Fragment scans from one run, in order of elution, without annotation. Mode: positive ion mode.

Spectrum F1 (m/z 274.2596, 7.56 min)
83.0565 = 36
88.0439 = 52
95.0209 = 31
102.0631 = 45
106.0585 = 89
148.0615 = 48
179.0659 = 36
218.0908 = 32
230.2318 = 46
233.1173 = 38
254.2327 = 59
256.2502 = 145
257.2510 = 44
274.2601 = 999

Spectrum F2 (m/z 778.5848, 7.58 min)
86.0658 = 8
104.0446 = 8
104.0795 = 7
133.0732 = 7
137.0315 = 6
146.9577 = 65
157.0650 = 6
184.0540 = 100
195.0776 = 7
263.2249 = 5
276.2555 = 6
309.1406 = 6
437.2046 = 6
483.2255 = 5
496.3177 = 12
575.4991 = 20
576.5056 = 14
597.4877 = 35
598.4901 = 32
599.4908 = 11
721.4833 = 41
722.4808 = 13
775.5574 = 8
775.6367 = 14
776.4509 = 7
776.5107 = 6
776.5969 = 7
776.6655 = 6
778.5836 = 999

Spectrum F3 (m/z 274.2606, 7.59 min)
86.0307 = 27
88.0468 = 113
100.0435 = 37
106.0593 = 44
117.0430 = 37
153.0433 = 29
189.0807 = 29
191.0665 = 78
204.0761 = 35
205.0836 = 32
217.0859 = 34
230.1183 = 42
231.1042 = 31
233.1144 = 64
254.2342 = 47
256.2482 = 185
274.2593 = 999

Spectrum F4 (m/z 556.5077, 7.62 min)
97.0730 = 44
195.0804 = 42
259.2279 = 69
276.2553 = 999
277.2590 = 232
294.2660 = 117
376.3146 = 55
499.2730 = 46

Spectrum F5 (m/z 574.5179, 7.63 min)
259.2268 = 67
276.2548 = 999
277.2584 = 252
294.2668 = 138
556.5075 = 42

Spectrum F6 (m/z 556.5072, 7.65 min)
108.0542 = 45
123.0144 = 42
147.0938 = 40
237.0896 = 46
259.2278 = 87
264.2513 = 57
276.2550 = 999
277.2589 = 199
294.2682 = 170
295.2680 = 71
553.2886 = 54
556.5045 = 73

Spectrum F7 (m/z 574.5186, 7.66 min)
123.0149 = 54
276.2553 = 999
277.2581 = 179
294.2663 = 95
317.1967 = 119
376.3082 = 49
556.5092 = 43

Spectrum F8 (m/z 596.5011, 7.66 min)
135.0923 = 57
139.0868 = 69
195.1179 = 41
235.1148 = 47
279.2288 = 54
282.2660 = 72
300.2707 = 40
310.3011 = 100
317.1974 = 999
318.2016 = 192
325.1534 = 40
340.3513 = 65
377.2354 = 110
499.3643 = 68
593.3046 = 47
594.3851 = 44
594.5125 = 69
594.5950 = 42
596.5012 = 963

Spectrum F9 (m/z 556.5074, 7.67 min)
123.0151 = 722
124.0279 = 335
176.0497 = 359
181.0679 = 679
193.0638 = 349
195.0780 = 454
197.0622 = 454
217.0641 = 354
237.0936 = 373
237.2050 = 392
245.2099 = 406
263.1136 = 335
267.1088 = 626
276.2552 = 999
277.2555 = 459
296.1455 = 330
318.2044 = 521
356.0594 = 325
369.2217 = 397
377.3145 = 344
425.2085 = 593
499.2607 = 330
501.4665 = 406
553.3187 = 583
554.2588 = 545
554.3038 = 535

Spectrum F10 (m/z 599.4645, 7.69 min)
105.0424 = 25
123.0166 = 39
133.0618 = 22
195.0807 = 33
209.0653 = 22
217.0644 = 28
237.0934 = 29
282.2621 = 29
312.1563 = 60
313.1634 = 26
317.1978 = 541
318.2014 = 101
319.1968 = 27
377.2396 = 100
499.3804 = 36
596.5015 = 120
597.3925 = 95
597.4911 = 49
599.4634 = 999

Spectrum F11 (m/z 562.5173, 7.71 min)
252.2543 = 121
264.2543 = 999
265.2580 = 231
282.2660 = 190
283.2701 = 55
559.5167 = 177
560.5183 = 97

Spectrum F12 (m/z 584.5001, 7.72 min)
93.0396 = 6
122.0454 = 7
123.0169 = 18
133.0594 = 7
160.9971 = 6
165.0692 = 7
181.0653 = 13
191.0474 = 6
195.0821 = 22
197.0580 = 7
247.2279 = 7
267.0980 = 6
282.2670 = 16
298.1779 = 39
301.2015 = 39
302.2042 = 26
303.2116 = 14
325.1153 = 7
365.1064 = 7
381.1830 = 8
521.2964 = 8
581.2650 = 7
581.3538 = 7
581.4406 = 14
581.5729 = 6
582.4560 = 14
584.4991 = 999

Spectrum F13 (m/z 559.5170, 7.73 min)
252.2538 = 104
264.2542 = 999
265.2575 = 147
282.2654 = 154
559.5142 = 135

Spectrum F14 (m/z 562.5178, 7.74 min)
252.2530 = 113
264.2543 = 999
265.2576 = 212
282.2663 = 186
559.5166 = 73

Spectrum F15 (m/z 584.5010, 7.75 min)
105.0452 = 6
195.0773 = 8
223.0807 = 5
237.0935 = 6
267.1069 = 6
282.2665 = 16
283.2722 = 7
301.2021 = 105
302.2060 = 37
303.2176 = 45
304.2198 = 16
581.2760 = 6
582.3195 = 6
582.4844 = 8
584.5002 = 999

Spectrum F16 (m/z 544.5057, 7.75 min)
252.2526 = 160
264.2548 = 999
265.2563 = 192
282.2664 = 127
544.5062 = 41

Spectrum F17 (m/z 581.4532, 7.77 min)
301.2015 = 999
302.2057 = 239
303.2165 = 325
304.2186 = 89
578.5078 = 186
579.5144 = 137

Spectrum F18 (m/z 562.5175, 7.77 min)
123.0146 = 47
200.9577 = 40
252.2522 = 97
264.2542 = 999
265.2604 = 141
281.2798 = 65
282.2667 = 319
310.2973 = 97
544.5102 = 47
559.2744 = 64
559.3922 = 53
559.5142 = 996
560.3057 = 41
560.3834 = 56
560.5204 = 546

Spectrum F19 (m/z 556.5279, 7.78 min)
252.2536 = 249
256.2495 = 131
264.2544 = 999
265.2537 = 175
270.2641 = 47
282.2668 = 462
283.2675 = 120
300.2771 = 335
301.2811 = 121
318.2880 = 138
520.5072 = 74
538.5165 = 396
539.5211 = 161
556.5238 = 47

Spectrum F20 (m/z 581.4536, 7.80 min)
301.2023 = 999
302.2049 = 153
303.2165 = 275
304.2203 = 42
578.5118 = 205
579.5089 = 55

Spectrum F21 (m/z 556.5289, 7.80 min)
252.2530 = 247
253.2582 = 43
256.2486 = 51
264.2543 = 999
265.2568 = 180
282.2663 = 313
283.2714 = 53
300.2787 = 147
301.2842 = 49
318.2918 = 84
538.5181 = 202
539.5173 = 72

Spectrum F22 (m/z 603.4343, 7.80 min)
279.2190 = 43
323.1850 = 594
324.1903 = 87
325.2010 = 999
326.2027 = 200
600.5414 = 41
601.5283 = 118

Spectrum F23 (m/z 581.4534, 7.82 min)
282.2673 = 64
300.2785 = 54
301.2018 = 999
302.2043 = 212
303.2163 = 307
304.2226 = 117
564.5353 = 57
581.4514 = 78

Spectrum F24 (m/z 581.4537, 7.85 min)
86.0285 = 47
105.0433 = 42
106.0437 = 75
179.0833 = 45
197.0897 = 41
237.0919 = 48
252.2520 = 53
264.2541 = 163
265.2373 = 96
267.1085 = 55
270.2692 = 112
281.2783 = 56
282.2669 = 401
283.2564 = 65
295.1426 = 63
299.3001 = 46
300.2756 = 369
301.0548 = 43
301.2015 = 999
301.2822 = 49
302.2058 = 127
303.2156 = 457
304.2217 = 41
318.2852 = 146
353.1795 = 42
365.0972 = 53
457.3481 = 67
521.3219 = 45
546.5235 = 122
547.5263 = 45
564.5350 = 457
565.5396 = 144
579.2572 = 63
579.3449 = 111
579.4408 = 145
581.4478 = 159

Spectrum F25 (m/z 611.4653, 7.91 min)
151.0518 = 44
162.0273 = 35
176.0426 = 37
184.9590 = 65
195.0789 = 46
197.0566 = 52
263.1159 = 51
282.2652 = 55
310.3027 = 50
311.1338 = 35
331.2124 = 624
332.2173 = 125
421.2069 = 43
437.1891 = 42
543.3760 = 35
608.4243 = 260
608.5093 = 66
609.2833 = 39
609.3641 = 67
609.4247 = 149
609.4892 = 61
611.4644 = 999

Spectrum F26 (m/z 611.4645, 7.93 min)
89.0316 = 30
95.0575 = 41
109.0752 = 29
123.0184 = 28
124.9937 = 31
149.9902 = 31
184.9621 = 27
191.0187 = 27
209.0047 = 27
209.0591 = 30
213.9956 = 25
217.0630 = 32
219.0715 = 41
223.0753 = 26
237.0886 = 46
265.0820 = 29
265.1259 = 25
282.2631 = 93
303.2191 = 54
310.2989 = 68
316.9908 = 35
331.2112 = 624
332.2173 = 143
335.1735 = 49
335.2429 = 41
341.1431 = 25
408.2315 = 29
437.1914 = 54
481.2587 = 26
543.3793 = 35
565.5551 = 26
566.5734 = 27
608.4246 = 375
609.2946 = 53
609.4247 = 149
611.4612 = 999

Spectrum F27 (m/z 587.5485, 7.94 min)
138.0413 = 14
176.0472 = 22
200.9600 = 21
209.0615 = 19
211.0831 = 13
217.0613 = 13
219.1186 = 12
225.0587 = 12
237.0913 = 23
311.1340 = 14
347.1666 = 13
418.2390 = 21
474.3122 = 38
475.3112 = 16
530.3684 = 16
584.4873 = 17
584.5240 = 19
585.4221 = 14
585.4744 = 33
585.5195 = 39
587.5482 = 999

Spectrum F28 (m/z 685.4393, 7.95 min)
101.0424 = 32
105.0422 = 38
123.0166 = 47
217.0651 = 43
235.1163 = 43
237.0932 = 38
249.0977 = 27
309.1640 = 30
369.1387 = 30
421.2176 = 36
553.2849 = 34
622.0281 = 118
622.5293 = 36
682.2811 = 27
683.3604 = 31
683.5538 = 105
685.4372 = 999

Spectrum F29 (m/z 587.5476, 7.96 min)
104.0821 = 13
138.0322 = 10
176.0440 = 10
181.0657 = 16
197.0562 = 11
209.0593 = 12
217.0573 = 15
221.1012 = 14
263.0310 = 10
282.2678 = 11
295.1463 = 9
311.1422 = 11
365.0822 = 10
474.3080 = 21
475.3131 = 18
530.3747 = 18
584.4663 = 11
585.4753 = 34
585.5311 = 32
587.5460 = 999

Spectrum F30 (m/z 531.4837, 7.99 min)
122.0711 = 33
123.0173 = 25
137.0321 = 20
217.0610 = 24
256.2520 = 30
259.2213 = 23
267.1120 = 21
276.2531 = 141
333.1559 = 29
365.0955 = 53
473.3137 = 23
529.2820 = 24
529.3303 = 26
529.4512 = 32
531.4835 = 999

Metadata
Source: Clitopilus prunulus
Acquired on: impact HD
Sample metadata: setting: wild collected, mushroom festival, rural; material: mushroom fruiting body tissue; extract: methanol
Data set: Mount Pisgah Mushrooms 2019 Samples
